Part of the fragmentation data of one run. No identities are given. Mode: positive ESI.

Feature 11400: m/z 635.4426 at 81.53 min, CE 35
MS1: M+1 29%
Mass = 617.406 585.409 409.420
Abundance = 100 20 7

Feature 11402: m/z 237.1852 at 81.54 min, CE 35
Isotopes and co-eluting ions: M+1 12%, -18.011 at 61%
Mass = 219.082 209.101 206.953 201.239 177.093 196.045 179.043 191.121 181.162 195.179 161.072 221.865 192.244 80.882
Abundance = 100 20 18 15 12 9 8 7 7 6 5 5 4 4

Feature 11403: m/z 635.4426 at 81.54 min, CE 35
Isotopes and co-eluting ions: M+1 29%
Mass = 618.451 617.393 586.367 585.411 603.400 410.310 604.378 409.315
Abundance = 100 30 21 8 8 7 7 5

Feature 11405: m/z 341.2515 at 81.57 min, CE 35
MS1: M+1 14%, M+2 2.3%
Mass = 323.280 247.283 135.017
Abundance = 100 6 4

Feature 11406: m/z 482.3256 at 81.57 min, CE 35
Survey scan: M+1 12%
Mass = 464.362 184.043
Abundance = 100 38

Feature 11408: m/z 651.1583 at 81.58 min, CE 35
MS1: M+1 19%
Mass = 271.061 519.111 632.545
Abundance = 100 66 5

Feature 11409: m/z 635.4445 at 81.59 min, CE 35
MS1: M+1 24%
Mass = 618.390 617.523 586.563 585.555 409.321 410.438 604.604 603.607
Abundance = 100 40 17 8 6 5 5 4

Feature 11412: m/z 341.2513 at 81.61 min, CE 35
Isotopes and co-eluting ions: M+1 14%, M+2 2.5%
Mass = 323.246 135.072
Abundance = 100 4

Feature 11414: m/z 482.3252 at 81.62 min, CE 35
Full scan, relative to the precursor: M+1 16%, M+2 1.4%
Mass = 464.382 183.990
Abundance = 100 38

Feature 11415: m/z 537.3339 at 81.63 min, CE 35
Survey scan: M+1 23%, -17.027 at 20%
Mass = 281.324 403.357 519.354 483.944 452.361 333.243 311.113 479.290 506.267 310.332 243.120 504.804 487.807 302.957 375.159 486.980 389.361 520.807 320.334 431.360 480.447 518.386
Abundance = 100 75 48 23 22 18 17 14 11 10 10 9 8 8 8 8 7 7 6 6 6 6

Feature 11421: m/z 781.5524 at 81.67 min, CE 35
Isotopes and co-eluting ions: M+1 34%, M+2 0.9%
Mass = 577.314 763.402 762.734 719.227 449.498 737.304 696.980 579.637 736.050 714.384 721.330 687.620 587.406 765.619 447.975 691.673 748.500 619.765 751.418 485.003 501.337 538.614
Abundance = 100 52 30 29 20 19 18 16 16 14 14 14 12 12 11 10 10 10 9 9 9 9

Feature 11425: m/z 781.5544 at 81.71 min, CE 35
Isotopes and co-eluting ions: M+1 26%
Mass = 577.473 763.481 691.751 722.857 523.197 702.008 719.398 480.018 501.404 549.235 443.432 469.401 419.377 521.539 496.444 644.216 713.792 706.157 522.476 699.006 748.866 368.153
Abundance = 100 50 26 20 19 18 16 16 15 14 14 13 13 13 12 12 12 11 11 11 11 10

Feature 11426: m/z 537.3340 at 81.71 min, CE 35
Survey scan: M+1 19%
Mass = 281.346 403.442 519.592 282.267 509.604 516.759 499.737 356.952 311.309 351.183 534.216 365.317 445.077 277.146 299.199 492.346 219.255 207.168 408.452 481.249 347.307 528.659
Abundance = 100 54 42 37 14 13 12 9 9 7 7 6 6 6 6 6 6 6 6 5 5 5

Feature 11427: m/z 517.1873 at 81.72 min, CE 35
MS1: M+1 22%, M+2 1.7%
Mass = 323.234 499.408 291.113 441.348 506.659 500.428 508.388 350.978 495.479 481.230 453.069 404.404 473.204 364.436 387.160 406.412 329.284 484.982 415.701 432.351 295.281 471.097
Abundance = 100 38 22 19 13 11 11 9 9 8 8 7 6 6 6 6 6 6 6 5 5 5

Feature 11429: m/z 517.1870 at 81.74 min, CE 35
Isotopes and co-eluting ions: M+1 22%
Mass = 323.204 499.481 291.161 456.363 475.885 498.537 219.118 392.353 489.360 448.344 481.679 375.326 433.215 471.215 441.264 372.057 432.257 508.311 394.352 355.135 336.090 377.444
Abundance = 100 59 50 16 15 14 12 11 11 10 9 8 8 8 8 8 7 7 6 6 6 6

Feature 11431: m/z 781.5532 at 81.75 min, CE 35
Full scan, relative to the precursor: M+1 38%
Mass = 763.331 577.334 749.331 640.004 447.377 563.961 410.982 719.256 666.913 554.683 635.491 519.730 764.542 670.427 735.596 291.318 568.678 748.420 772.538 618.311 603.480 531.438
Abundance = 100 73 52 23 21 20 20 19 18 18 17 17 17 16 16 16 15 14 13 12 12 11

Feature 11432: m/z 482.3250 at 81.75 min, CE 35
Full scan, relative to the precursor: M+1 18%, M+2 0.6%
Mass = 464.403 465.393 184.020 185.044
Abundance = 100 87 63 9

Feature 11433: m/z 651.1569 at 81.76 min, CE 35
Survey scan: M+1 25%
Mass = 271.068 519.291 440.411 439.455 518.658 633.345 433.229 619.640 565.383
Abundance = 100 62 28 17 8 7 5 5 4

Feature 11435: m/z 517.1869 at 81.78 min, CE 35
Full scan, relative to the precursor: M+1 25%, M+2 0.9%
Mass = 323.214 291.164 499.287 161.119 379.285 508.770 441.276 260.124 457.229 362.198 476.559 484.516 474.900 385.333 480.713
Abundance = 100 56 18 11 11 7 7 6 5 5 5 5 5 4 4

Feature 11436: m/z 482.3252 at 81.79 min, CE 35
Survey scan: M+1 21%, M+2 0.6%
Mass = 464.416 465.492 184.052 185.042
Abundance = 100 68 53 5

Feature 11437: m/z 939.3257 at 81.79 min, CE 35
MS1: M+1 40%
Mass = 812.675 689.107 920.290 920.894 772.781 763.462 357.968 862.765 877.695 809.529 792.628 889.530 631.223 779.908 554.640 915.635 863.645
Abundance = 100 93 79 71 65 62 54 53 50 47 47 44 44 41 29 28 25

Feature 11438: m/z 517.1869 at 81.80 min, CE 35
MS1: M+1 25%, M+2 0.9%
Mass = 324.242 323.155 292.112 500.381 510.012 499.356 508.952 471.553 291.158 487.120 162.076 420.273 308.293 368.271 228.190 393.225 311.142 330.093 385.166 473.458 444.485 276.119
Abundance = 100 77 47 38 32 21 19 17 16 13 12 11 11 11 10 10 9 9 9 9 9 8

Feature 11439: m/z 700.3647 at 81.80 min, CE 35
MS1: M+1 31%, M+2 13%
Mass = 571.395 625.474 553.417 393.428 682.547
Abundance = 100 30 11 8 5

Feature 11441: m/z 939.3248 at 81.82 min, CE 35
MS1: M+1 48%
Mass = 416.426 792.476 745.528 663.028 716.515 829.687 836.869 791.203 893.728 918.537 546.562 782.099 560.467 649.982 873.219 880.525 617.704 809.508 631.413 596.224 661.375 629.551
Abundance = 100 91 87 80 75 71 71 70 62 62 62 58 57 53 53 49 49 45 44 44 44 44

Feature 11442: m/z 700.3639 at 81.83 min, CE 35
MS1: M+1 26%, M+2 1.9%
Mass = 571.434 625.420 553.370 393.408 682.340 425.244 409.247
Abundance = 100 24 11 6 5 5 4

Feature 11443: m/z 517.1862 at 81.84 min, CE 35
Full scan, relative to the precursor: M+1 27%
Mass = 324.291 500.446 323.135 292.274 459.137 163.024 443.461 471.165 337.288 504.111 160.985 271.225 434.500 490.331 390.778 389.308 276.158 472.301 499.256 321.240 296.208
Abundance = 100 60 41 35 18 10 10 9 9 9 9 8 8 8 7 7 7 6 5 5 5

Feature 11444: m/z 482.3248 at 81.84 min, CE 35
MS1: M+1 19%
Mass = 464.481 465.544 184.081 185.052
Abundance = 100 70 55 7

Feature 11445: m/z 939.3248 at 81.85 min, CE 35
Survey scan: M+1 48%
Mass = 921.842 774.840 811.640 859.417 616.563 889.736 903.723 819.626 895.423 631.260 436.245 636.334 607.443 788.680 864.695 870.738 777.003 381.188
Abundance = 100 78 40 40 36 36 33 33 31 31 26 24 22 22 22 19 19 19

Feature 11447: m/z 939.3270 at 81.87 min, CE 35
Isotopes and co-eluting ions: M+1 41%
Mass = 920.488 921.226 903.524 876.697 812.576 660.899 824.583 561.442 791.741 817.183 639.300 632.375 686.423 584.332 800.820 863.172 704.186
Abundance = 100 81 54 24 23 20 19 18 18 17 16 15 14 14 14 14 10

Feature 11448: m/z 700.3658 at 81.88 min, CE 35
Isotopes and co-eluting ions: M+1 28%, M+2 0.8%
Mass = 571.437 625.368 553.395 393.430 425.354 682.363 409.222 468.308
Abundance = 100 26 10 6 5 4 4 4

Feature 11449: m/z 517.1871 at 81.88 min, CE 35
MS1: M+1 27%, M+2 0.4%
Mass = 324.283 500.360 323.152 292.032 499.375 291.169 454.413 160.950 482.318 486.404 306.336 471.927 501.386 221.034 162.041 490.784 443.532 363.078 509.298 428.964 369.409 502.910
Abundance = 100 39 30 26 23 16 12 11 10 10 9 8 7 7 6 6 5 5 5 5 5 5

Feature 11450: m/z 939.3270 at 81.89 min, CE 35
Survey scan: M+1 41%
Mass = 921.426 922.243 895.707 889.878 598.378 856.452 786.614 560.582 632.601 662.748 766.686 878.276 908.494 643.440 562.798 913.340 685.898 823.665 847.919 544.646 896.961 801.305
Abundance = 100 90 81 65 51 50 50 48 45 43 41 41 38 33 33 31 31 29 26 23 23 20

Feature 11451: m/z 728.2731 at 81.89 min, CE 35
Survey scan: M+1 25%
Mass = 709.398 710.489 686.609 695.426 566.421 711.430 556.682 699.837 454.453 545.282 700.571 485.144 555.329 483.504 651.267 589.541 381.097 459.447 528.447 433.147 256.873 595.628
Abundance = 100 51 43 41 40 26 25 22 20 16 16 16 14 14 14 14 13 13 13 13 13 13

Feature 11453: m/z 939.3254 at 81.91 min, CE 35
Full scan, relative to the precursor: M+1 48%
Mass = 921.380 599.730 923.022 504.113 554.266 880.896 907.722 774.377 819.098 811.658 631.519 904.694 896.406
Abundance = 100 53 42 35 32 27 27 27 23 21 19 19 13

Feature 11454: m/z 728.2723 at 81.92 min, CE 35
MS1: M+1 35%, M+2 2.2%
Mass = 709.524 472.170 641.661 323.262 588.472 334.296 683.785 685.587 331.248 599.669 550.555 669.054 575.951 646.535 593.161 697.221 565.220 485.399 407.244 391.265 430.394 308.175
Abundance = 100 20 17 16 15 14 14 13 13 12 12 12 12 12 11 11 9 9 8 8 8 8

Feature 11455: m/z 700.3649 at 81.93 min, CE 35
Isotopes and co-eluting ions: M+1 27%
Mass = 571.345 572.332 625.390 553.419 626.443 554.481 425.320 393.304
Abundance = 100 37 18 11 7 7 6 5

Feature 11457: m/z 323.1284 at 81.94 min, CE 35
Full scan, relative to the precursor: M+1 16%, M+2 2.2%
Mass = 291.135 161.029 199.065 136.995 259.201 295.187 305.307 263.118
Abundance = 100 67 12 10 9 9 8 4

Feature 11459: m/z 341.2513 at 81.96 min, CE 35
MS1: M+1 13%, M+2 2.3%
Mass = 323.253 247.251 120.987 135.116
Abundance = 100 5 4 4

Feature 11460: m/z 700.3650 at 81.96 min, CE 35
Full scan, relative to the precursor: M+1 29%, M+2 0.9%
Mass = 571.347 572.431 625.369 553.491 626.467 393.286 409.378 682.464 425.392
Abundance = 100 33 22 8 8 6 5 5 5

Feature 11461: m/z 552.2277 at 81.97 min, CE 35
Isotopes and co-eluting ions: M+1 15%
Mass = 374.314 534.139 506.303 404.298 403.316 468.278 405.462
Abundance = 100 53 26 19 6 5 4

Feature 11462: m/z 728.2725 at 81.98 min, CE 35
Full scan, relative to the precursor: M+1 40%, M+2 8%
Mass = 709.533 710.360 566.213 682.399 683.437 623.935 639.569 695.739 669.228 602.225 687.720 589.677 563.755 593.201 351.417 611.486 568.452 520.428 323.246 596.827 419.426 485.187
Abundance = 100 85 42 40 38 38 32 30 26 25 25 24 19 18 17 17 17 16 16 16 14 14

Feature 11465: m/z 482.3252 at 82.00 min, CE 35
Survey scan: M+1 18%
Mass = 464.384 183.971
Abundance = 100 33

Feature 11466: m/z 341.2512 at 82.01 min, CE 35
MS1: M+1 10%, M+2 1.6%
Mass = 323.279 247.292 135.124
Abundance = 100 5 5

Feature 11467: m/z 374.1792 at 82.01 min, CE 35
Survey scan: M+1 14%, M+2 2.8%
Mass = 328.313 356.289 256.290 312.301 302.163 330.244 266.255 241.204 269.294 341.329 270.285 346.304 278.264 268.267 274.220 290.198 203.177 276.212 313.227 186.014 342.276 357.315
Abundance = 100 88 76 75 58 46 38 36 33 27 26 24 23 22 19 18 13 13 12 11 11 11

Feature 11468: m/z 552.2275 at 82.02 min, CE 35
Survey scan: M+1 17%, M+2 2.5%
Mass = 374.297 534.240 506.260 404.308 533.531 406.228
Abundance = 100 34 24 12 6 5

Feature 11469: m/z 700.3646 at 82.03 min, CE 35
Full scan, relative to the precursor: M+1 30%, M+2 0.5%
Mass = 571.346 572.421 625.447 553.347 626.464 682.490 393.366 554.402
Abundance = 100 31 22 9 8 6 5 4

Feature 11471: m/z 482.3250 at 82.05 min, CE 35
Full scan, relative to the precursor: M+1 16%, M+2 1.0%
Mass = 464.340 184.041
Abundance = 100 34

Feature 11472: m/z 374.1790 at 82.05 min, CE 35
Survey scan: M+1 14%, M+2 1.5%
Mass = 328.214 312.226 256.159 356.320 302.305 330.310 266.263 269.203 268.241 274.278 241.241 278.237 341.294 346.356 270.230 290.180 355.252 214.186 186.011 226.006 286.289 345.276
Abundance = 100 69 67 65 45 36 30 24 23 21 20 19 17 17 15 14 13 11 11 10 9 9

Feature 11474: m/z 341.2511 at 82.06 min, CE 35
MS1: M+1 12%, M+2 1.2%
Mass = 323.272 247.264 135.093
Abundance = 100 6 5

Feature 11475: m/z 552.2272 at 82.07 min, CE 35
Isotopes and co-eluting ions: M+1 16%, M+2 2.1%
Mass = 374.202 534.320 506.317 404.445 533.585
Abundance = 100 34 27 9 6

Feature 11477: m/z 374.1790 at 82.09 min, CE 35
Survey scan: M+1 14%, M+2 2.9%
Mass = 328.323 256.201 312.224 356.300 302.202 330.332 266.227 268.192 241.176 269.238 278.202 274.226 346.361 290.167 270.237 341.363 286.266 225.910 186.077 203.114 357.344 279.247
Abundance = 100 75 68 64 49 41 33 30 27 23 22 21 20 18 18 15 12 12 12 8 8 7

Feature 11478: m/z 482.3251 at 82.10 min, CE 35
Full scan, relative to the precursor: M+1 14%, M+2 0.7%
Mass = 464.356 183.966
Abundance = 100 38

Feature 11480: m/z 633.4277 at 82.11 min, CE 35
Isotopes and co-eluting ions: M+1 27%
Mass = 597.516 615.533 573.596 614.376 288.211 485.457 556.606 459.416 476.498 349.272 426.297 598.312 538.570 516.465 421.367 515.196 580.484 437.466 499.465 440.419 399.320 552.542
Abundance = 100 48 33 18 14 14 13 11 11 9 9 8 8 7 7 6 6 6 5 5 5 5

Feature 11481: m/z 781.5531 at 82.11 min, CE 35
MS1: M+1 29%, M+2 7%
Mass = 762.754 763.418 587.470 461.225 407.234 602.547 713.176 691.538 726.683 610.233 773.612 624.334 735.725 719.660 569.703 637.605 444.203 724.341 484.448 580.615 501.798 478.351
Abundance = 100 81 57 52 37 34 31 31 29 29 29 27 27 25 25 25 25 23 23 23 23 21

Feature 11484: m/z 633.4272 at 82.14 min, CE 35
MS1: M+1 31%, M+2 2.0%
Mass = 597.516 615.632 573.482 288.285 614.743 349.249 459.329 485.321 476.518 580.536 426.389 556.610 447.294 538.576 399.214 613.654 569.586 473.421 516.338 499.463 437.445 361.370
Abundance = 100 54 33 25 21 17 17 15 14 12 11 9 9 8 8 7 7 7 7 7 6 6

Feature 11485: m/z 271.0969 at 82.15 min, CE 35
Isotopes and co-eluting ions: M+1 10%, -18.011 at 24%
Mass = 202.981
Abundance = 100

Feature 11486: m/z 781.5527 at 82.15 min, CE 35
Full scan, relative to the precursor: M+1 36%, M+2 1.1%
Mass = 736.968 763.072 719.527 587.441 734.926 707.446 340.158 751.416 772.658 646.188 683.380 608.629 687.625 505.170 749.791 486.930 418.441 760.798 533.175 713.494 721.198 308.123
Abundance = 100 89 78 57 44 36 34 27 25 25 25 25 24 23 23 21 21 21 19 19 19 19

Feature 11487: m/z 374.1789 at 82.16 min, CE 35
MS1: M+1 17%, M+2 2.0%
Mass = 329.313 328.182 312.340 256.200 313.324 257.276 356.277 357.291 269.242 302.298 270.250 303.216 330.313 268.214 331.313 266.310 347.216 346.168 279.300 242.183 271.299 278.299
Abundance = 100 96 94 94 71 67 62 61 54 52 44 43 40 36 31 31 30 27 26 23 23 23

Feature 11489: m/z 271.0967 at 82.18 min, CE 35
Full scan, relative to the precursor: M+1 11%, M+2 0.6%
Mass = 202.971
Abundance = 100

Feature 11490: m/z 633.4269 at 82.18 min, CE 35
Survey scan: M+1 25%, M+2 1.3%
Mass = 597.596 615.623 573.577 476.440 459.426 288.294 349.299 614.596 556.587 538.519 580.585 473.441 421.406 437.234 447.407 426.002 516.562 579.855 485.516 439.212 347.197 515.520
Abundance = 100 48 27 16 15 15 14 11 10 9 7 7 6 6 6 6 5 5 5 5 5 4

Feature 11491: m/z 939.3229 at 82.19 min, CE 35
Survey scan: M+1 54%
Mass = 661.481 812.458 497.447 804.650 895.252 631.716 922.592 780.485 868.781 264.072 664.240 491.434 682.192 912.461 797.502 802.173 921.379 654.735 293.233 683.192 704.840 923.216
Abundance = 100 76 72 62 61 58 54 54 54 51 47 47 44 43 36 36 36 34 29 29 29 26

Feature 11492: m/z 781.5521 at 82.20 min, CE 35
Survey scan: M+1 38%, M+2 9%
Mass = 763.344 707.421 719.291 425.053 610.267 745.650 748.911 572.580 531.604 674.898 669.754 663.553 432.126 505.273 690.934 682.815 737.766 482.260 660.032 564.343 401.477 536.270
Abundance = 100 52 49 44 39 37 34 28 28 26 26 26 26 23 23 21 20 19 19 18 18 17

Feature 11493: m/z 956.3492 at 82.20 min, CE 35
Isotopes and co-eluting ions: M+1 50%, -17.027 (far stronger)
Mass = 912.538 938.579 874.589 816.931 937.369 478.422 565.274 593.157 563.992 616.179 808.239 748.153 640.204
Abundance = 100 96 92 89 84 81 74 71 63 62 49 46 34

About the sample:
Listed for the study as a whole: Petroselinum crispum, blank sample
Acquired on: LTQ-FT (Thermo Fisher Scientific)
This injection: cultivar: Paramount; organism: Petroselinum crispum; tissue: root; treatment: cultivation shelf grown
Project: LC-MS analysis of parsley
Accession: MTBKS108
